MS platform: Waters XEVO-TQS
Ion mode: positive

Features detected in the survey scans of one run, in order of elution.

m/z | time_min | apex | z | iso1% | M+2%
120.534 | 5.46 | 2.6e6 | - | - | -
88.723 | 5.46 | 2.3e6 | - | - | -
121.558 | 5.46 | 2.1e6 | - | - | -
120.470 | 5.46 | 2.1e6 | - | - | -
176.090 | 5.46 | 2.1e6 | - | - | -
121.750 | 5.48 | 2.7e6 | - | - | -
234.911 | 5.48 | 2.1e6 | - | - | -
288.995 | 5.48 | 2.1e6 | - | - | -
195.100 | 5.50 | 2.7e6 | - | - | -
177.946 | 5.50 | 2.7e6 | - | - | -
137.623 | 5.50 | 2.7e6 | - | - | -
178.778 | 5.50 | 2.5e6 | - | - | -
147.992 | 5.50 | 2.4e6 | - | - | -
130.134 | 5.50 | 2.4e6 | - | - | -
134.743 | 5.50 | 1.9e6 | - | - | -
129.622 | 5.51 | 2.7e6 | - | - | -
175.514 | 5.51 | 2.1e6 | - | - | -
696.580 | 5.53 | 3.3e6 | - | - | -
218.333 | 5.53 | 2.9e6 | - | - | -
133.079 | 5.53 | 2.9e6 | - | - | -
623.038 | 5.53 | 2.8e6 | - | - | -
256.801 | 5.53 | 2.6e6 | - | - | -
622.782 | 5.55 | 3.1e6 | - | - | -
117.013 | 5.55 | 2.8e6 | - | - | -
623.166 | 5.55 | 2.5e6 | - | - | -
116.565 | 5.55 | 2.4e6 | - | - | -
148.312 | 5.55 | 2.2e6 | - | - | -
125.014 | 5.56 | 2.6e6 | - | - | -
129.814 | 5.56 | 2.4e6 | - | - | -
288.867 | 5.56 | 2.0e6 | - | - | -
122.134 | 5.58 | 3.3e6 | - | - | -
181.211 | 5.58 | 3.0e6 | - | - | -
88.915 | 5.58 | 2.3e6 | - | - | -
142.679 | 5.58 | 2.2e6 | - | - | -
143.127 | 5.58 | 2.2e6 | - | - | -
202.908 | 5.58 | 2.0e6 | - | - | -
189.659 | 5.60 | 3.1e6 | - | - | -
143.063 | 5.60 | 2.7e6 | - | - | -
162.073 | 5.60 | 2.4e6 | - | - | -
142.615 | 5.60 | 2.2e6 | - | - | -
177.754 | 5.60 | 1.8e6 | - | - | -
191.643 | 5.61 | 3.1e6 | - | - | -
163.481 | 5.61 | 2.7e6 | - | - | -
256.993 | 5.61 | 2.3e6 | - | - | -
124.822 | 5.61 | 2.3e6 | - | - | -
142.871 | 5.61 | 2.3e6 | - | - | -
177.370 | 5.61 | 2.0e6 | - | - | -
134.807 | 5.61 | 2.0e6 | - | - | -
174.298 | 5.63 | 3.0e6 | - | - | -
161.369 | 5.63 | 2.9e6 | - | - | -
207.005 | 5.63 | 2.8e6 | - | - | -
175.706 | 5.63 | 2.7e6 | - | - | -
122.006 | 5.63 | 2.5e6 | - | - | -
121.238 | 5.65 | 2.5e6 | - | - | -
239.775 | 5.65 | 2.2e6 | - | - | -
161.945 | 5.65 | 1.8e6 | - | - | -
256.609 | 5.66 | 2.7e6 | - | - | -
132.567 | 5.66 | 2.6e6 | - | - | -
134.743 | 5.66 | 2.6e6 | - | - | -
132.119 | 5.66 | 2.3e6 | - | - | -
142.999 | 5.66 | 2.3e6 | - | - | -
206.685 | 5.66 | 2.2e6 | - | - | -
288.483 | 5.66 | 2.0e6 | - | - | -
256.417 | 5.66 | 2.0e6 | - | - | -
239.007 | 5.66 | 1.8e6 | - | - | -
192.027 | 5.68 | 3.2e6 | - | - | -
206.813 | 5.68 | 2.9e6 | - | - | -
288.803 | 5.68 | 2.6e6 | - | - | -
175.642 | 5.68 | 2.6e6 | - | - | -
130.070 | 5.68 | 2.6e6 | - | - | -
203.036 | 5.68 | 2.4e6 | - | - | -
88.851 | 5.68 | 2.4e6 | - | - | -
121.686 | 5.68 | 2.1e6 | - | - | -
159.321 | 5.70 | 2.6e6 | - | - | -
238.943 | 5.70 | 2.6e6 | - | - | -
161.689 | 5.70 | 2.6e6 | - | - | -
202.844 | 5.70 | 2.6e6 | - | - | -
202.652 | 5.70 | 2.4e6 | - | - | -
149.464 | 5.71 | 2.9e6 | - | - | -
122.070 | 5.71 | 2.6e6 | - | - | -
124.950 | 5.71 | 2.6e6 | - | - | -
127.894 | 5.71 | 2.6e6 | - | - | -
88.979 | 5.71 | 2.6e6 | - | - | -
137.815 | 5.71 | 2.5e6 | - | - | -
133.207 | 5.71 | 2.5e6 | - | - | -
256.865 | 5.71 | 2.4e6 | - | - | -
147.608 | 5.71 | 2.2e6 | - | - | -
740.039 | 5.73 | 3.7e6 | - | - | -
192.859 | 5.73 | 3.2e6 | - | - | -
127.574 | 5.73 | 2.5e6 | - | - | -
740.103 | 5.75 | 3.2e6 | - | - | -
176.410 | 5.75 | 3.1e6 | - | - | -
739.975 | 5.75 | 2.9e6 | - | - | -
739.847 | 5.75 | 2.9e6 | - | - | -
149.336 | 5.75 | 2.6e6 | - | - | -
162.265 | 5.75 | 2.5e6 | - | - | -
194.652 | 5.76 | 3.0e6 | - | - | -
666.497 | 5.76 | 2.6e6 | - | - | -
137.879 | 5.76 | 2.6e6 | - | - | -
666.561 | 5.76 | 2.5e6 | - | - | -
